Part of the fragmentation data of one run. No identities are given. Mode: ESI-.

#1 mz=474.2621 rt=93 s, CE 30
strong (>30%): 59.014
medium (5-30%): 61.989 261.765 207.156 202.119 96.065 54.069

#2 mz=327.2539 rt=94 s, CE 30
strong (>30%): 327.257 59.014
medium (5-30%): 194.852 87.009 112.871

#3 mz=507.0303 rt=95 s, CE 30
strong (>30%): 284.975
medium (5-30%): 61.988 59.014 285.015 219.852 60.949
weak (<5%): 125.872 410.085 282.252 113.071 436.136

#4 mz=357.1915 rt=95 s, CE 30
strong (>30%): 59.014 357.194 87.009
medium (5-30%): 57.034 297.246 124.926

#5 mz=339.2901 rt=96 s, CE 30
strong (>30%): 339.293
medium (5-30%): 93.018 87.009 121.864 234.092 291.908

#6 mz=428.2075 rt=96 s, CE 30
strong (>30%): 371.138 59.014 296.531 84.535 118.268
medium (5-30%): 140.634

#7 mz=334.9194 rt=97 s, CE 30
strong (>30%): 59.014 68.987 182.062 300.106

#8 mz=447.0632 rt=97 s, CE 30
strong (>30%): 225.009 59.014 429.052 127.040
medium (5-30%): 189.924

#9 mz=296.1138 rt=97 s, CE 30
strong (>30%): 264.088 296.114 175.807

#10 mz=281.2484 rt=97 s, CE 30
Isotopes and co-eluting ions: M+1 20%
strong (>30%): 281.249
weak (<5%): 281.215 281.182 281.330 281.312 281.141

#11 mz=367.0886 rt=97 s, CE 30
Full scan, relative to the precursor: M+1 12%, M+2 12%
strong (>30%): 367.089
medium (5-30%): 351.059 59.014
weak (<5%): 142.150

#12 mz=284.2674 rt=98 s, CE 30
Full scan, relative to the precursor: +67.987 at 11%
strong (>30%): 284.267
medium (5-30%): 59.014 52.059 189.037

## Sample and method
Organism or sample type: Caenorhabditis elegans
Acquired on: Thermo Orbitrap ID-X Tribrid
Genotype: wild type
Method: negative mode lipidomics, C18
Medium: NGM plates with OP50, 51 mM NaCl
Material: whole worms (day 1 adults)
Time: day 1 adult
Run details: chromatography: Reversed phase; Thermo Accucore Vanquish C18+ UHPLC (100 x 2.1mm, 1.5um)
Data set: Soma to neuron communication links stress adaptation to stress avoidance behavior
